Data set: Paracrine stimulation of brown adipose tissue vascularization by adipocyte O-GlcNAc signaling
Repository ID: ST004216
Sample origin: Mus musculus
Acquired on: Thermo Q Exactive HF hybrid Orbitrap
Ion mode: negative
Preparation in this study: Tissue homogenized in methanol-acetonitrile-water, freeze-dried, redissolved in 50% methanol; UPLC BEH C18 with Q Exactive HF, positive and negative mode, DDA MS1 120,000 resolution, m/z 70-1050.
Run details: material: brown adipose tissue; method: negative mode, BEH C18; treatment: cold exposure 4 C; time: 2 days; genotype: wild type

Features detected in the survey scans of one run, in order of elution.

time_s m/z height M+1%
617 84.8014 2.8e4 -
617 171.0776 2.7e4 -
617 208.1454 2.5e4 -
617 187.9419 2.5e4 -
617 128.9597 2.4e4 -
617 98.9392 2.1e4 -
617 646.4282 2.0e4 -
617 94.3198 1.7e4 -
617 177.0405 1.5e4 -
617 282.2425 2.7e5 -
617 722.5147 2.2e5 58
617 585.4863 1.9e5 37
617 764.5266 1.6e5 60
617 70.5648 1.4e5 -
617 828.5777 1.3e5 50
617 450.2986 1.2e5 -
617 282.2398 1.1e5 -
617 740.5248 9.9e4 59
617 491.3136 8.7e4 -
617 596.3563 8.4e4 -
617 282.8762 7.2e4 -
617 279.9566 6.5e4 -
617 309.1739 6.1e4 -
617 282.5491 5.7e4 -
617 269.2120 5.5e4 -
617 282.6756 5.1e4 -
617 281.5869 4.8e4 -
617 125.0008 4.7e4 -
617 180.0337 4.7e4 -
617 395.2009 4.1e4 -
617 70.8151 4.0e4 -
617 227.1288 3.9e4 -
617 152.9864 3.7e4 -
617 178.0511 3.7e4 -
617 833.6027 3.7e4 -
617 313.2379 3.1e4 -
617 278.7214 3.1e4 -
617 411.2060 3.1e4 -
617 405.2677 3.0e4 -
617 772.3275 3.0e4 -
617 167.0350 2.3e4 -
617 147.0300 2.1e4 -
617 126.0197 1.7e4 -
618 760.4956 2.4e5 47
618 455.2496 2.2e5 -
618 421.2262 1.5e5 -
618 613.5245 1.3e5 34
618 772.5318 1.1e5 63
618 381.1736 1.0e5 -
618 269.1313 6.1e4 -
618 804.6149 5.8e4 -
618 409.1801 5.4e4 -
618 302.9850 4.9e4 -
618 233.1029 4.7e4 -
618 744.5476 3.8e4 -
618 279.6351 3.8e4 -
618 337.2055 3.7e4 -
618 231.9316 3.7e4 -
618 367.2305 3.5e4 -
618 208.2474 3.4e4 -
618 848.5486 3.2e4 73
618 260.0150 2.7e4 -
618 692.6221 2.7e4 -
618 900.5876 2.6e4 -
618 153.0195 2.4e4 -
618 185.1183 2.1e4 -
618 87.3105 1.8e4 -
619 399.2514 2.4e5 25
619 704.3391 1.7e5 35
619 508.3400 1.4e5 27
619 242.1761 1.0e5 24
619 82.8175 1.0e5 -
619 186.1136 9.6e4 -
619 142.0925 7.7e4 -
619 229.1443 5.9e4 -
619 185.0819 4.4e4 -
619 201.1133 4.2e4 -
619 82.8183 3.5e4 -
619 469.2664 3.4e4 -
619 635.5043 3.4e4 -
619 180.9852 3.1e4 -
619 114.0560 2.3e4 -
619 168.9488 2.1e4 -
619 558.3336 4.8e4 -
619 507.3277 2.2e4 -
619 119.0350 1.9e4 -
620 548.2960 3.2e5 27
620 616.2860 8.6e4 -
620 120.0793 7.3e4 -
620 762.5018 3.7e4 -
620 221.1546 3.4e4 -
620 179.0562 3.1e4 -
620 684.2744 2.5e4 -
620 451.3424 2.1e4 -
620 159.0664 1.9e4 -
620 187.1340 1.7e4 -
620 241.1808 1.7e4 -
620 127.0401 1.6e4 -
620 828.4816 2.6e4 35
620 145.0871 1.8e4 -
620 126.0310 1.4e4 -
620 278.1840 1.4e4 -
621 269.2483 1.2e5 15
621 366.2261 7.8e4 -
621 585.3566 3.9e4 -
621 539.3512 3.1e4 -
621 319.2641 2.9e4 -
622 820.5655 1.9e4 50
622 337.2359 1.8e4 -
622 339.2068 1.4e4 -
623 594.3776 5.0e4 27
623 967.5734 2.8e4 29
623 279.2419 1.9e4 -
623 347.2204 2.6e4 -
624 506.3246 6.7e4 33
624 833.5202 6.0e4 47
624 966.5699 5.2e4 -
624 580.4947 2.4e4 41
625 832.5145 1.5e4 -
626 403.2641 2.3e5 25
626 392.2417 9.2e4 22
626 443.2388 6.9e4 23
626 76.8174 4.5e4 -
626 353.2696 4.2e4 -
626 637.5188 2.9e4 -
626 407.1880 2.8e4 -
626 511.2259 2.7e4 -
626 639.5401 2.3e4 -
626 365.2229 1.9e4 -
626 469.2655 8.6e4 23
626 655.4228 1.5e4 -
627 269.2483 6.8e4 23
627 337.2360 1.9e4 -
628 842.5196 1.6e4 -
628 357.2799 3.5e5 22
628 669.5795 3.0e5 41
628 659.5508 1.7e5 45
628 774.5315 6.6e4 50
628 686.5712 6.4e4 48
628 165.0409 2.7e4 -
628 623.5745 1.7e4 -
628 425.2670 1.7e4 -
629 427.3215 1.5e4 -
630 810.5300 1.7e4 -
630 372.3119 1.0e5 19
630 362.2829 1.9e4 -
631 883.5375 1.1e5 50
631 896.5665 2.1e4 -
631 131.0714 1.9e4 -
632 532.3011 3.7e4 -
632 600.2895 1.5e4 -
633 459.3264 1.4e5 33
633 363.2516 1.1e5 21
633 505.3315 9.5e4 34
633 380.2418 4.2e4 -
633 431.2389 1.9e4 -
633 159.1028 1.9e4 -
633 499.2259 1.4e4 -
633 341.2697 1.4e4 -
633 824.5471 3.5e4 50
633 582.3780 2.2e4 -
633 447.3325 1.5e4 -
634 443.2472 2.4e5 19
634 477.3429 2.3e4 -
634 810.5092 2.0e4 55
635 421.2990 1.9e4 -
635 479.2237 1.8e4 -
635 489.2525 1.4e4 -
635 736.4941 6.8e4 49
635 379.2787 1.7e4 -
635 804.4830 1.3e4 -
636 367.2440 1.1e5 16
636 404.3097 3.9e4 -
637 407.2954 1.1e5 26
638 220.9654 9.7e4 -
638 297.2796 5.6e4 25
638 384.9352 4.0e4 -
638 467.2863 3.9e4 -
638 260.9578 2.8e4 -
638 452.9225 2.2e4 -
639 745.5042 2.3e5 44
639 813.4925 2.7e4 44
639 923.5081 2.0e4 47
639 333.2798 7.6e4 23
639 174.0020 3.5e4 -
639 808.5143 1.4e4 -
640 856.6114 5.8e4 51
640 383.2955 1.5e4 -
641 859.5381 6.9e4 54
641 768.5582 2.4e4 47
641 279.2243 1.8e4 -
641 492.9146 1.6e4 -
641 505.3316 6.5e4 36
641 495.3029 4.0e4 32
641 279.2255 1.5e4 -
642 403.3064 2.2e5 22
642 151.0402 1.4e4 -
643 723.5970 6.4e4 42
643 306.9189 2.8e4 -
643 698.5153 2.4e4 -
